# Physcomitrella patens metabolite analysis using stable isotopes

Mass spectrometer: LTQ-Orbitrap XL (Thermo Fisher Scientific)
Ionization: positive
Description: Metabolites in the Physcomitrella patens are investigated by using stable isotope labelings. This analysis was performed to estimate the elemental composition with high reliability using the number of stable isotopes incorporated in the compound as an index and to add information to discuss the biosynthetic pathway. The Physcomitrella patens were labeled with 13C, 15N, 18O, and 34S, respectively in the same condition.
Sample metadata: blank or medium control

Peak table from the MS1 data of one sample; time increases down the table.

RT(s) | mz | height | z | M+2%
3057 | 792.442 | 8.3e3 | - | -
3057 | 589.414 | 7.9e3 | - | -
3057 | 188.639 | 6.6e3 | - | -
3059 | 741.196 | 3.4e4 | - | -
3059 | 418.244 | 9.9e3 | - | -
3059 | 472.400 | 8.9e3 | - | -
3059 | 430.353 | 8.7e3 | - | -
3062 | 672.489 | 2.2e4 | - | -
3062 | 336.311 | 2.0e4 | - | -
3062 | 508.348 | 1.2e4 | - | -
3062 | 600.520 | 8.5e3 | - | -
3062 | 759.277 | 8.2e3 | - | -
3065 | 699.597 | 3.5e4 | - | -
3065 | 198.168 | 1.5e4 | - | -
3065 | 434.311 | 1.5e4 | - | -
3065 | 462.334 | 1.1e4 | - | -
3065 | 446.311 | 1.1e4 | - | -
3067 | 642.211 | 3.5e4 | - | -
3067 | 830.599 | 2.9e4 | 1 | -
3067 | 684.258 | 2.5e4 | - | -
3067 | 962.735 | 2.4e4 | 1 | -
3067 | 602.390 | 2.4e4 | - | -
3067 | 536.489 | 2.1e4 | - | -
3067 | 650.412 | 1.8e4 | - | -
3067 | 667.643 | 1.8e4 | - | -
3067 | 632.474 | 1.8e4 | - | -
3067 | 508.458 | 1.6e4 | - | -
3067 | 806.527 | 1.2e4 | - | -
3067 | 692.495 | 1.1e4 | - | -
3067 | 721.457 | 1.0e4 | - | -
3067 | 929.265 | 1.0e4 | - | -
3067 | 574.359 | 1.0e4 | - | -
3067 | 422.290 | 1.0e4 | - | -
3067 | 440.286 | 1.0e4 | - | -
3067 | 362.217 | 1.0e4 | - | -
3067 | 532.353 | 9.5e3 | - | -
3067 | 522.364 | 8.8e3 | - | -
3067 | 188.632 | 8.0e3 | - | -
3067 | 188.627 | 7.7e3 | - | -
3067 | 542.478 | 7.4e3 | - | -
